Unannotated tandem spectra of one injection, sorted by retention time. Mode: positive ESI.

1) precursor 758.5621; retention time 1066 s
184.0535 [100]
185.0361 [27]
185.9988 [10]
617.6456 [2]

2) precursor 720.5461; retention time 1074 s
184.0740 [100]
185.0775 [26]
186.0783 [11]
125.0002 [3]

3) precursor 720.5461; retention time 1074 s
184.0516 [100]
185.0462 [32]
186.0410 [11]
596.5331 [1]

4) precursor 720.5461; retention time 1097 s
184.0741 [100]
185.0776 [27]
186.0784 [12]
125.0003 [4]

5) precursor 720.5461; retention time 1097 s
184.0045 [100]
185.0074 [27]
186.0117 [13]
336.2117 [8]
385.2886 [4]
596.6017 [3]
702.4852 [1]

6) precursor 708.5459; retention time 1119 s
184.0741 [100]
185.0776 [27]
186.0783 [12]
125.0003 [3]

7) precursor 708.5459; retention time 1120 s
184.0291 [100]
185.0451 [28]
186.0289 [13]

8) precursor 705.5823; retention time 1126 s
184.0739 [100]
185.0774 [27]
186.0785 [12]
125.0003 [2]
496.7802 [1]
99.1284 [1]
347.1674 [1]
543.3932 [1]
338.0228 [1]

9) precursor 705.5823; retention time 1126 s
184.0352 [100]
184.9894 [30]
186.0109 [19]
687.7072 [12]
627.4772 [1]

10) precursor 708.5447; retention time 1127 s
184.0742 [100]
185.0777 [27]
186.0785 [12]
125.0003 [3]

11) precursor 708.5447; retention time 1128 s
184.0541 [100]
185.0470 [35]
186.0867 [16]

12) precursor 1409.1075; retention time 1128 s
889.5657 [100]
706.6217 [71]
703.6008 [64]
720.6656 [7]
704.6335 [6]
705.8617 [6]
887.8005 [4]
890.5341 [4]
717.6896 [3]
886.7443 [2]

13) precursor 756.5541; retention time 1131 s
183.9793 [100]
697.5234 [24]
696.6090 [12]
573.5601 [3]
572.6102 [2]
615.6393 [1]
695.5772 [1]
500.4205 [1]

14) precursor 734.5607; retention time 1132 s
184.0253 [100]
185.0183 [29]
185.9699 [10]

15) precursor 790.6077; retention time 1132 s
732.6065 [100]
649.5786 [71]
605.6318 [35]
604.7321 [3]
733.4999 [2]
650.3590 [2]
603.6380 [2]
610.5292 [2]
184.1510 [2]
606.5112 [1]

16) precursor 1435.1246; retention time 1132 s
915.5959 [100]
732.6033 [75]
703.5841 [54]
746.6785 [8]
916.2986 [4]
717.6300 [4]
685.7451 [2]
733.4205 [2]
856.6022 [1]
886.7300 [1]

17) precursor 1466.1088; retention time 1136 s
733.6001 [100]
732.5901 [54]
734.5803 [52]
747.6208 [14]
748.5898 [8]
746.5981 [8]
1407.1705 [5]
916.6383 [5]
917.6917 [4]
915.6912 [2]

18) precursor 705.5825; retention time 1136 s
184.0739 [100]
185.0775 [28]
186.0782 [12]
125.0003 [2]

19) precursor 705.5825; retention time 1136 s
184.0654 [100]
185.0735 [34]
687.7244 [16]
186.0415 [12]

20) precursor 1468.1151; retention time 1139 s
184.0740 [100]
185.0774 [23]
186.0782 [11]
125.0002 [8]
98.9844 [3]
198.0904 [2]
734.5593 [1]
735.5726 [1]
187.0820 [1]
733.5578 [1]

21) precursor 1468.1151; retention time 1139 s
734.6256 [100]
735.6301 [68]
733.6285 [68]
732.6183 [27]
736.6411 [24]
748.7109 [13]
1409.2577 [9]
747.6653 [8]
749.6254 [6]
917.7195 [5]

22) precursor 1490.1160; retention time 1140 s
758.5870 [100]
732.6169 [87]
772.6359 [15]
746.6375 [13]
1431.2784 [6]
915.7009 [5]
731.9926 [4]
941.7588 [4]
759.3124 [3]
733.5150 [2]

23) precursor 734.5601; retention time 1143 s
184.0942 [100]
185.0609 [25]
186.0482 [11]

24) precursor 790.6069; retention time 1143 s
732.5624 [100]
649.5493 [34]
605.6923 [18]
733.1675 [4]
604.8194 [2]
184.0900 [1]

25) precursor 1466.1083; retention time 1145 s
733.6206 [100]
732.6560 [61]
734.6030 [61]
747.6663 [15]
748.6244 [11]
746.6541 [10]
1407.1410 [7]
916.7330 [6]
917.7501 [4]
915.8259 [3]

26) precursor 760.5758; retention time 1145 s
184.0741 [100]
185.0776 [25]
186.0783 [10]
125.0003 [4]

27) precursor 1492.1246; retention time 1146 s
759.6450 [100]
733.6387 [92]
758.6046 [58]
760.6447 [56]
734.6025 [52]
732.6112 [49]
773.6422 [13]
747.6075 [12]
1433.0715 [11]
772.6401 [11]

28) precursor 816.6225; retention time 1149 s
758.6450 [100]
631.6381 [60]
675.6631 [13]
630.6635 [11]
629.7224 [8]
757.8583 [4]
759.8300 [2]
632.5572 [2]

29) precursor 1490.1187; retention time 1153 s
758.6046 [100]
732.6139 [96]
746.6552 [13]
772.6219 [12]
941.7198 [6]
1431.1670 [6]
915.6777 [5]
817.7395 [2]
759.5193 [2]
733.5597 [2]

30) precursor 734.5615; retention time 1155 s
184.0463 [100]
185.0463 [28]
186.0607 [12]

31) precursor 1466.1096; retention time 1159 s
733.6216 [100]
732.6221 [61]
734.5977 [56]
747.6262 [16]
748.6237 [9]
746.6565 [9]
916.6976 [5]
1407.2273 [5]
917.7694 [5]
915.7837 [3]

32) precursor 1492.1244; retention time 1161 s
759.6050 [100]
733.6363 [90]
760.6208 [62]
732.5824 [55]
758.6183 [53]
734.6276 [44]
747.5809 [14]
773.6394 [13]
774.6446 [11]
1433.1262 [10]

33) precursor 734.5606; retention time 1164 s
184.0647 [100]
185.0543 [30]
186.0475 [12]
497.5184 [1]

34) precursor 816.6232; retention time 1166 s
758.6207 [100]
631.6447 [17]
675.6155 [16]
759.4528 [3]
630.7219 [2]
629.6752 [1]

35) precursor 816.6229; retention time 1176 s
758.6247 [100]
675.5855 [21]
631.6060 [21]
630.6270 [2]
759.5460 [1]
629.6585 [1]

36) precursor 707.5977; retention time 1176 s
184.0741 [100]
185.0776 [26]
186.0783 [11]
125.0004 [3]

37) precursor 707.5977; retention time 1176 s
184.0382 [100]
185.0301 [32]
186.0036 [14]
689.6702 [8]

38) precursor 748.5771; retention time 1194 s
184.0742 [100]
185.0777 [26]
186.0784 [11]
125.0003 [3]

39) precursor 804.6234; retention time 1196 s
746.6329 [100]
663.5608 [16]
761.4724 [16]
619.5880 [10]
605.5978 [7]
745.6750 [4]
747.3129 [4]
762.6031 [1]

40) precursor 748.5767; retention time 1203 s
184.0741 [100]
185.0776 [25]
186.0784 [10]
125.0003 [3]

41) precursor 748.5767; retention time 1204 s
184.0505 [100]
185.0358 [29]
364.3093 [28]
186.0803 [10]
385.4000 [9]
730.5643 [3]

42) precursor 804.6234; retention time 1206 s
746.6357 [100]
663.5941 [79]
619.6221 [43]
761.6025 [24]
605.6044 [21]
745.5929 [10]
620.3885 [3]
664.4579 [2]
184.0552 [2]
747.7678 [2]

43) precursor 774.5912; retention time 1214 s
184.0323 [100]
390.3011 [73]
185.0202 [24]
385.3069 [20]
756.5785 [12]
185.9874 [7]
391.1146 [3]
650.6503 [2]

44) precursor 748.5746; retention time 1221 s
184.0741 [100]
185.0776 [24]
186.0783 [10]
385.2751 [3]
125.0002 [2]
748.5748 [2]

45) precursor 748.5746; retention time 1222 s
184.0581 [100]
364.2788 [76]
185.0485 [29]
385.3160 [28]
186.0327 [13]
730.5606 [12]
266.3119 [3]
365.1621 [3]
705.5876 [1]
386.1456 [1]

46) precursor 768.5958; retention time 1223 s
627.5834 [100]
184.0167 [56]
709.4885 [30]
626.6447 [15]
585.5191 [7]
625.5880 [6]
628.4968 [2]

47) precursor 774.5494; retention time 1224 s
184.0741 [100]
185.0777 [23]
385.2754 [11]
186.0784 [8]
125.0005 [3]
390.2789 [3]
292.3011 [2]

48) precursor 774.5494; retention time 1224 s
390.3074 [100]
184.0621 [39]
385.3410 [33]
756.5817 [14]
185.0605 [9]
186.0952 [3]
633.7095 [3]
391.0905 [2]
508.3738 [1]
589.6314 [1]

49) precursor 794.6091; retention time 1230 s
184.0145 [100]
653.5745 [51]
735.5499 [46]
652.6277 [12]
611.5329 [10]
651.6173 [4]
508.4288 [1]
736.5270 [1]
734.6061 [1]
654.4597 [1]

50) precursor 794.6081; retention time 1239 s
653.6293 [100]
184.0827 [72]
652.6780 [23]
735.6118 [13]
651.6409 [9]
611.6662 [3]
654.6285 [2]
736.6378 [2]
508.5394 [1]

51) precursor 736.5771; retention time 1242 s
184.0741 [100]
185.0776 [26]
186.0783 [11]
125.0003 [3]

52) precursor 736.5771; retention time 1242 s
184.0560 [100]
185.0501 [30]
186.0707 [11]
497.4319 [1]

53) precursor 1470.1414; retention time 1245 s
735.6271 [100]
734.6006 [63]
736.6320 [59]
749.6489 [15]
750.6644 [10]
748.5991 [9]
1411.0164 [8]
918.6948 [7]
919.6494 [4]
917.7034 [3]

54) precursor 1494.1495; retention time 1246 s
760.6097 [100]
734.6147 [92]
774.6256 [15]
748.6379 [15]
917.6122 [6]
1435.2390 [6]
943.7096 [6]
761.2930 [3]
735.5205 [2]
819.8240 [1]

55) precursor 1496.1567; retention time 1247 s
735.6242 [100]
761.6219 [97]
762.6390 [63]
760.6239 [59]
734.6295 [57]
736.6128 [49]
775.6649 [15]
749.6586 [14]
774.6293 [11]
748.7931 [9]

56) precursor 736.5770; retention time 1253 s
184.0740 [100]
185.0775 [25]
186.0783 [10]
125.0003 [3]

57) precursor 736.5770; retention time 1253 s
184.0289 [100]
184.9955 [35]
185.9927 [16]
498.4146 [1]

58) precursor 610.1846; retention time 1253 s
355.0713 [100]
221.0852 [31]
285.0109 [27]
281.0523 [17]
149.0454 [15]
299.0628 [15]
400.9861 [14]
239.0960 [11]
415.0385 [10]
267.0001 [8]

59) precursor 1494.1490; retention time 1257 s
761.6418 [100]
760.6638 [91]
734.6100 [90]
735.6411 [83]
775.7275 [17]
774.6421 [16]
748.6899 [15]
749.7087 [15]
1436.2080 [12]
943.6862 [6]

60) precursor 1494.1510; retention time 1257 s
760.6260 [100]
734.6465 [81]
774.6572 [15]
748.6017 [14]
761.6770 [6]
1435.3204 [6]
945.7710 [6]
733.7428 [5]
917.7340 [5]
943.7242 [5]

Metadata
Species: Homo sapiens
Acquired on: LTQ Orbitrap Velos
Material: cultured cells (lipid extract)
Strain: Huh7 cell line
Time: 72 h
Method: positive ion mode lipidomics, LC-MS/MS
Dose: 5 uM
Dataset: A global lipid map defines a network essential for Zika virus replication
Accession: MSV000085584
